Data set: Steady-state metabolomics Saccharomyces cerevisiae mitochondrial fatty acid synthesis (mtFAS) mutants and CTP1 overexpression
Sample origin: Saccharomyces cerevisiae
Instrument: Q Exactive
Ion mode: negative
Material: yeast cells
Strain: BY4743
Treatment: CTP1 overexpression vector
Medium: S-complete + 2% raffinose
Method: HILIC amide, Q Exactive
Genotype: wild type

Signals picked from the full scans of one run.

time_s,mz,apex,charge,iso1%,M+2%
268,121.028,2.5e6,-,-,-
268,187.082,1.8e6,-,-,-
268,119.049,1.7e6,-,-,-
269,506.325,3.0e6,1,33,-
270,96.960,6.3e6,-,-,-
270,135.895,6.0e6,1,14,27
270,155.866,2.3e6,-,-,-
270,281.089,6.0e6,1,14,-
270,168.067,3.7e6,-,-,-
270,153.869,3.7e6,-,-,-
270,150.056,3.1e6,-,-,-
270,132.901,2.9e6,-,-,-
270,132.868,2.7e6,-,-,-
270,277.120,2.3e6,-,-,-
270,197.072,2.2e6,-,-,-
270,135.971,2.1e6,-,-,-
270,106.037,1.7e6,-,-,-
270,124.992,1.7e6,-,-,-
270,151.063,1.7e6,-,-,-
271,197.808,1.5e6,-,-,-
272,245.061,4.1e6,-,-,-
272,92.928,3.3e6,-,-,-
272,82.030,2.4e6,-,-,-
273,82.030,4.1e6,-,-,-
273,251.105,3.1e6,-,-,-
273,240.100,1.9e6,-,-,-
274,184.063,9.7e6,-,-,-
274,183.068,9.0e6,1,11,19
274,156.057,8.5e6,-,-,-
274,210.079,8.5e6,1,11,11
274,142.041,6.4e6,1,9,-
274,155.037,6.2e6,-,-,-
274,143.037,6.1e6,-,-,-
274,120.021,5.8e6,-,-,-
274,82.041,5.6e6,-,-,-
274,110.036,5.5e6,-,-,-
274,115.031,5.0e6,-,-,-
274,106.045,4.3e6,-,-,-
274,158.073,4.0e6,-,-,-
274,117.021,3.7e6,-,-,-
274,108.021,3.6e6,-,-,-
274,141.021,3.0e6,-,-,-
274,81.046,2.9e6,-,-,-
274,117.046,2.5e6,-,-,-
274,119.037,2.3e6,-,-,-
274,94.041,2.2e6,-,-,-
274,129.046,2.1e6,-,-,-
274,208.063,1.8e6,-,-,-
274,129.034,1.6e6,-,-,-
274,237.089,6.4e6,-,-,-
274,154.041,1.5e6,-,-,-
274,280.132,1.5e6,-,-,-
274,265.121,1.4e6,-,-,-
274,212.094,6.2e6,1,11,20
274,181.052,2.9e6,-,-,-
274,195.068,2.8e6,-,-,-
274,249.089,2.7e6,-,-,-
274,235.074,1.9e6,-,-,-
274,187.099,1.7e6,-,-,-
274,279.111,1.5e6,-,-,-
275,172.071,3.2e6,-,-,-
275,464.278,3.4e6,-,-,-
275,731.028,2.7e6,-,-,-
275,291.111,2.0e6,-,-,-
275,134.899,1.5e6,-,-,-
275,169.052,7.0e6,-,-,-
275,107.038,4.4e6,-,-,-
275,82.030,4.1e6,-,-,-
275,224.094,3.8e6,-,-,-
275,131.041,3.5e6,-,-,-
275,106.037,3.3e6,-,-,-
275,151.063,1.9e6,-,-,-
275,257.116,1.8e6,-,-,-
275,236.094,1.7e6,-,-,-
275,133.057,1.6e6,-,-,-
275,276.100,1.6e6,-,-,-
275,147.057,1.4e6,-,-,-
275,263.105,1.4e6,-,-,-
275,105.034,1.3e6,-,-,-
276,197.083,3.2e6,-,-,-
276,121.028,2.8e6,-,-,-
276,108.040,2.8e6,-,-,-
276,144.044,2.5e6,-,-,-
276,140.002,2.3e6,-,-,-
276,102.010,2.1e6,-,-,-
276,131.062,1.7e6,-,-,-
276,97.005,1.5e6,-,-,-
276,120.044,1.4e6,-,-,-
276,173.066,1.4e6,-,-,-
276,108.902,2.5e6,-,-,-
276,110.899,1.6e6,-,-,-
276,92.928,3.2e6,-,-,-
277,107.038,3.1e6,-,-,-
277,94.925,2.7e6,-,-,-
278,281.089,7.4e6,1,10,-
278,153.869,5.1e6,-,-,-
278,287.140,3.4e6,-,-,-
278,82.030,2.7e6,-,-,-
278,267.093,1.6e6,-,-,-
278,195.811,1.6e6,-,-,-
278,137.987,1.4e6,-,-,-
279,197.808,1.7e6,-,-,-
280,254.116,1.6e6,-,-,-
280,106.037,1.5e6,-,-,-
280,351.147,1.4e6,-,-,-
280,192.034,7.9e6,-,-,-
280,277.119,5.4e6,1,12,-
280,132.868,5.3e6,-,-,-
280,132.901,4.8e6,-,-,-
280,137.892,4.2e6,-,-,-
280,168.067,3.4e6,-,-,-
280,155.866,3.1e6,-,-,-
280,135.971,2.9e6,-,-,-
280,190.037,2.8e6,-,-,-
280,267.109,2.4e6,-,-,-
280,197.072,2.4e6,-,-,-
280,152.003,2.2e6,-,-,-
280,134.047,1.9e6,-,-,-
280,213.017,1.8e6,-,-,-
280,307.013,1.6e6,-,-,-
281,82.041,5.0e6,-,-,-
281,82.030,3.3e6,-,-,-
281,106.046,1.9e6,-,-,-
282,106.045,3.0e6,-,-,-
282,106.037,1.3e6,-,-,-
282,120.021,6.9e6,-,-,-
282,82.041,4.8e6,-,-,-
282,117.021,3.7e6,-,-,-
282,108.021,3.5e6,-,-,-
282,107.038,3.3e6,-,-,-
282,121.028,2.6e6,-,-,-
282,130.046,2.5e6,-,-,-
282,132.061,2.4e6,-,-,-
282,82.030,4.5e6,-,-,-
284,92.928,2.0e6,-,-,-
284,134.048,9.5e6,-,-,-
284,602.219,1.6e6,-,-,-
285,82.030,3.9e6,-,-,-
285,82.041,4.4e6,-,-,-
285,106.037,1.9e6,-,-,-
285,135.895,6.7e6,1,15,35
285,243.171,3.0e6,-,-,-
285,132.901,3.0e6,-,-,-
285,190.037,2.5e6,-,-,-
285,287.140,2.3e6,-,-,-
285,135.971,2.0e6,-,-,-
285,132.868,1.7e6,-,-,-
285,261.134,1.3e6,-,-,-
286,124.016,3.6e6,-,-,-
286,141.021,2.5e6,-,-,-
286,97.005,2.4e6,-,-,-
286,118.005,1.9e6,-,-,-
286,133.016,1.6e6,-,-,-
286,213.017,2.4e6,-,-,-
286,267.109,2.4e6,-,-,-
287,141.021,3.2e6,-,-,-
287,120.061,1.3e6,-,-,-
288,106.045,5.8e6,-,-,-
288,106.038,2.4e6,-,-,-
288,156.032,1.6e6,-,-,-
288,106.005,1.5e6,-,-,-
289,479.297,6.2e6,-,-,-
290,82.041,4.8e6,-,-,-
290,130.046,2.7e6,-,-,-
290,82.030,5.8e6,-,-,-
290,81.046,3.0e6,-,-,-
290,97.005,1.9e6,-,-,-
291,85.004,6.0e6,-,-,-
291,197.047,1.6e6,-,-,-
291,172.098,2.1e6,-,-,-
292,114.056,5.0e6,-,-,-
292,135.895,4.8e6,-,-,-
292,170.024,3.2e6,-,-,-
292,135.971,1.8e6,-,-,-
292,120.061,1.3e6,-,-,-
292,243.135,1.9e6,-,-,-
293,129.034,1.9e6,-,-,-
293,82.030,5.3e6,-,-,-
293,133.016,1.9e6,-,-,-
293,106.046,1.9e6,-,-,-
293,120.061,1.4e6,-,-,-
293,168.032,1.3e6,-,-,-
294,103.018,1.4e6,-,-,-
294,141.021,3.4e6,-,-,-
294,135.056,2.1e6,-,-,-
295,119.025,8.0e6,-,-,-
295,147.032,7.4e6,-,-,-
295,120.021,7.0e6,-,-,-
295,158.047,6.8e6,-,-,-
295,117.021,5.1e6,-,-,-
295,99.020,3.7e6,-,-,-
295,132.021,3.3e6,-,-,-
295,144.021,3.0e6,-,-,-
295,189.042,2.3e6,-,-,-
295,198.042,2.2e6,-,-,-
295,102.010,2.0e6,-,-,-
295,124.016,1.7e6,-,-,-
295,111.020,3.8e6,-,-,-
295,146.047,2.7e6,-,-,-
295,162.031,2.5e6,-,-,-
